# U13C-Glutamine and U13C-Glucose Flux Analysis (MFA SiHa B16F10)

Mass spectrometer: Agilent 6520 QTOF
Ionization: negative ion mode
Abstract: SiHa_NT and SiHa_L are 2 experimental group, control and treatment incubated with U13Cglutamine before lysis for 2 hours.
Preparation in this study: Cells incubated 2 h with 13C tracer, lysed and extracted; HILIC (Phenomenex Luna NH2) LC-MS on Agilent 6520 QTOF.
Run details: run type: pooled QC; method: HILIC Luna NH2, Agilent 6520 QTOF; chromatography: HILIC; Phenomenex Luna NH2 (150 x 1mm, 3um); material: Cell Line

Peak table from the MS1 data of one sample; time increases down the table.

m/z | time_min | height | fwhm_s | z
173.113 | 6.17 | 1.1e3 | 10 | -
601.318 | 6.18 | 1.3e3 | 35 | -
201.037 | 6.18 | 1.2e3 | 9 | -
146.080 | 6.18 | 1.1e3 | 75 | -
352.081 | 6.20 | 3.3e3 | 26 | -
662.230 | 6.20 | 1.6e3 | 54 | -
225.078 | 6.20 | 1.3e3 | 9 | -
253.018 | 6.22 | 1.5e3 | 7 | -
819.573 | 6.22 | 1.2e3 | 49 | -
173.106 | 6.23 | 1.3e3 | 6 | -
699.513 | 6.23 | 1.3e3 | 37 | -
830.592 | 6.25 | 2.0e3 | 48 | -
802.591 | 6.25 | 1.3e3 | 47 | -
391.287 | 6.27 | 3.3e3 | 276 | -
174.060 | 6.27 | 1.8e3 | 19 | -
348.155 | 6.28 | 1.8e3 | 13 | -
564.215 | 6.30 | 1.2e3 | 72 | -
247.048 | 6.32 | 1.4e3 | 23 | -
728.525 | 6.33 | 1.2e3 | 55 | -
371.116 | 6.37 | 3.2e3 | 30 | -
416.145 | 6.37 | 1.6e3 | 43 | -
372.113 | 6.42 | 1.7e3 | 18 | -
791.565 | 6.43 | 1.4e3 | 43 | -
283.032 | 6.43 | 1.1e3 | 21 | -
215.033 | 6.45 | 2.0e3 | 46 | -
258.923 | 6.45 | 1.6e3 | 10 | -
289.062 | 6.47 | 2.9e3 | 42 | -
292.074 | 6.47 | 1.9e3 | 45 | -
302.101 | 6.47 | 1.3e3 | 11 | -
373.170 | 6.48 | 1.5e3 | 16 | -
174.956 | 6.53 | 2.5e3 | 151 | -
428.109 | 6.53 | 1.3e3 | 59 | -
192.068 | 6.53 | 1.3e3 | 20 | -
468.156 | 6.55 | 2.0e3 | 62 | 1
253.019 | 6.57 | 1.7e3 | 24 | -
221.054 | 6.57 | 1.2e3 | 9 | -
319.128 | 6.58 | 3.3e3 | 56 | -
430.061 | 6.58 | 2.6e3 | 74 | -
302.103 | 6.58 | 1.4e3 | 21 | -
699.499 | 6.62 | 1.2e3 | 66 | 1
432.146 | 6.63 | 2.9e3 | 76 | -
601.319 | 6.63 | 1.4e3 | 19 | -
129.088 | 6.65 | 2.9e3 | 28 | -
300.114 | 6.65 | 1.5e3 | 56 | -
363.199 | 6.67 | 1.2e3 | 20 | -
599.500 | 6.68 | 3.6e3 | 37 | 1
433.146 | 6.68 | 1.2e3 | 43 | -
600.315 | 6.70 | 3.5e3 | 67 | -
391.123 | 6.70 | 1.2e3 | 46 | -
256.095 | 6.72 | 2.8e3 | 76 | -
407.157 | 6.72 | 1.3e3 | 17 | -
249.031 | 6.72 | 1.3e3 | 5 | -
212.078 | 6.72 | 1.2e3 | 45 | -
197.020 | 6.73 | 2.0e3 | 71 | -
270.207 | 6.75 | 2.9e3 | 25 | 1
115.041 | 6.75 | 2.4e3 | 33 | -
334.139 | 6.75 | 1.4e3 | 32 | -
387.163 | 6.77 | 1.5e3 | 12 | -
243.084 | 6.78 | 1.8e3 | 65 | -
389.127 | 6.80 | 3.1e3 | 65 | -
794.559 | 6.80 | 2.5e3 | 54 | 1
806.988 | 6.80 | 1.6e3 | 274 | -
791.553 | 6.80 | 1.5e3 | 27 | -
349.079 | 6.80 | 1.1e3 | 37 | -
966.998 | 6.82 | 3.9e3 | 361 | -
348.153 | 6.82 | 2.5e3 | 74 | -
602.326 | 6.82 | 1.7e3 | 76 | -
229.092 | 6.82 | 1.4e3 | 11 | -
325.032 | 6.82 | 1.2e3 | 23 | -
159.102 | 6.83 | 1.5e3 | 23 | -
221.054 | 6.85 | 1.7e3 | 13 | -
249.035 | 6.85 | 1.5e3 | 7 | -
451.159 | 6.85 | 1.5e3 | 15 | -
575.483 | 6.85 | 1.4e3 | 23 | -
194.931 | 6.85 | 1.2e3 | 12 | -
212.081 | 6.85 | 1.1e3 | 9 | -
275.107 | 6.87 | 2.2e3 | 135 | -
253.020 | 6.87 | 1.8e3 | 114 | -
171.134 | 6.87 | 1.6e3 | 57 | -
185.118 | 6.88 | 1.6e3 | 9 | -
598.305 | 6.88 | 1.4e3 | 21 | -
854.563 | 6.88 | 1.2e3 | 47 | -
185.114 | 6.90 | 1.5e3 | 43 | -
335.139 | 6.90 | 1.4e3 | 31 | -
359.117 | 6.90 | 1.3e3 | 17 | -
302.105 | 6.90 | 1.3e3 | 12 | -
249.031 | 6.90 | 1.2e3 | 11 | -
573.484 | 6.92 | 2.8e3 | 45 | -
182.049 | 6.92 | 1.4e3 | 24 | -
186.973 | 6.92 | 1.2e3 | 43 | -
443.132 | 6.92 | 1.2e3 | 26 | -
791.545 | 6.93 | 1.2e3 | 16 | -
157.087 | 6.95 | 2.4e3 | 46 | -
229.097 | 6.95 | 1.2e3 | 16 | -
599.233 | 6.97 | 3.2e3 | 75 | 1
173.957 | 6.97 | 3.2e3 | 132 | -
822.593 | 6.97 | 2.6e3 | 59 | 1
235.181 | 6.97 | 2.1e3 | 60 | -
597.305 | 6.98 | 2.9e3 | 71 | -
272.101 | 6.98 | 2.2e3 | 96 | -
275.111 | 6.98 | 2.1e3 | 13 | -
956.974 | 6.98 | 1.8e3 | 129 | -
173.103 | 6.98 | 1.7e3 | 11 | -
451.164 | 7.00 | 1.7e3 | 29 | -
997.014 | 7.00 | 1.7e3 | 347 | -
600.308 | 7.03 | 3.2e3 | 17 | -
256.191 | 7.03 | 1.3e3 | 8 | -
208.070 | 7.05 | 3.5e3 | 233 | -
574.481 | 7.05 | 3.5e3 | 50 | -
847.608 | 7.05 | 2.5e3 | 76 | -
173.107 | 7.07 | 2.2e3 | 9 | -
598.531 | 7.07 | 1.3e3 | 39 | -
334.142 | 7.07 | 1.3e3 | 64 | -
359.119 | 7.08 | 1.3e3 | 41 | -
174.059 | 7.10 | 2.8e3 | 39 | -
285.046 | 7.10 | 2.4e3 | 138 | -
793.565 | 7.10 | 1.7e3 | 50 | -
165.056 | 7.12 | 2.7e3 | 23 | -
317.125 | 7.12 | 2.5e3 | 14 | -
597.528 | 7.12 | 2.3e3 | 35 | -
848.615 | 7.12 | 1.4e3 | 66 | -
575.487 | 7.13 | 1.4e3 | 17 | -
300.117 | 7.13 | 1.3e3 | 11 | -
479.177 | 7.15 | 1.4e3 | 76 | 1
243.083 | 7.15 | 1.2e3 | 22 | -
465.174 | 7.17 | 3.9e3 | 61 | -
136.936 | 7.17 | 3.8e3 | 152 | -
93.035 | 7.17 | 2.2e3 | 64 | -
582.510 | 7.17 | 2.0e3 | 40 | -
155.946 | 7.17 | 1.9e3 | 140 | -
718.529 | 7.17 | 1.5e3 | 42 | -
576.491 | 7.17 | 1.3e3 | 48 | -
249.035 | 7.17 | 1.2e3 | 15 | -
173.112 | 7.18 | 2.2e3 | 5 | -
389.307 | 7.18 | 1.8e3 | 71 | 1
256.190 | 7.18 | 1.7e3 | 15 | -
336.898 | 7.20 | 2.3e3 | 125 | -
537.508 | 7.20 | 1.8e3 | 43 | -
495.280 | 7.20 | 1.4e3 | 32 | -
275.108 | 7.23 | 2.1e3 | 16 | -
229.093 | 7.23 | 1.1e3 | 26 | -
451.253 | 7.25 | 1.9e3 | 25 | -
156.946 | 7.25 | 1.5e3 | 128 | -
174.058 | 7.27 | 2.3e3 | 11 | -
212.077 | 7.27 | 1.4e3 | 33 | -
131.071 | 7.28 | 2.6e3 | 27 | -
310.901 | 7.28 | 1.7e3 | 104 | -
115.075 | 7.28 | 1.4e3 | 21 | -
571.287 | 7.32 | 1.1e3 | 34 | -
232.924 | 7.33 | 3.0e3 | 129 | -
438.173 | 7.33 | 1.8e3 | 40 | -
466.178 | 7.33 | 1.5e3 | 44 | -
317.121 | 7.35 | 1.7e3 | 23 | -
366.153 | 7.35 | 1.4e3 | 16 | -
440.178 | 7.35 | 1.2e3 | 37 | -
600.234 | 7.37 | 2.1e3 | 39 | -
745.550 | 7.37 | 1.7e3 | 40 | 1
247.042 | 7.38 | 3.3e3 | 80 | -
724.527 | 7.38 | 2.4e3 | 52 | -
407.225 | 7.38 | 2.3e3 | 28 | -
275.106 | 7.38 | 1.9e3 | 7 | -
407.153 | 7.38 | 1.8e3 | 11 | -
846.597 | 7.40 | 3.0e3 | 67 | -
291.103 | 7.40 | 1.8e3 | 65 | -
845.609 | 7.42 | 4.0e3 | 65 | -
352.078 | 7.42 | 1.8e3 | 8 | -
209.068 | 7.42 | 1.8e3 | 76 | -
249.033 | 7.42 | 1.5e3 | 23 | -
292.890 | 7.43 | 3.2e3 | 114 | -
280.025 | 7.45 | 1.4e3 | 44 | -
174.057 | 7.45 | 1.3e3 | 37 | -
363.201 | 7.47 | 2.5e3 | 27 | -
275.111 | 7.47 | 2.0e3 | 7 | -
172.100 | 7.47 | 1.2e3 | 22 | -
744.547 | 7.48 | 3.7e3 | 42 | -
318.098 | 7.48 | 1.7e3 | 20 | -
307.109 | 7.48 | 1.3e3 | 8 | -
939.643 | 7.50 | 2.4e3 | 43 | -
774.542 | 7.50 | 1.9e3 | 36 | 1
173.094 | 7.50 | 1.6e3 | 32 | -
221.053 | 7.50 | 1.3e3 | 18 | -
345.110 | 7.50 | 1.2e3 | 8 | -
366.150 | 7.52 | 1.9e3 | 40 | -
534.222 | 7.52 | 1.7e3 | 33 | -
276.055 | 7.52 | 1.7e3 | 22 | -
245.098 | 7.52 | 1.5e3 | 33 | -
466.169 | 7.53 | 1.3e3 | 7 | -
352.073 | 7.55 | 2.0e3 | 16 | -
360.128 | 7.55 | 1.9e3 | 49 | -
451.161 | 7.55 | 1.8e3 | 44 | -
940.647 | 7.55 | 1.4e3 | 45 | 1
389.124 | 7.55 | 1.3e3 | 9 | -
149.058 | 7.55 | 1.2e3 | 13 | -
218.022 | 7.57 | 2.2e3 | 43 | -
262.071 | 7.57 | 2.1e3 | 27 | -
407.153 | 7.57 | 1.9e3 | 6 | 1
325.034 | 7.57 | 1.2e3 | 28 | -
392.288 | 7.57 | 1.2e3 | 70 | -
965.660 | 7.58 | 1.4e3 | 52 | 1
354.032 | 7.60 | 3.7e3 | 56 | -
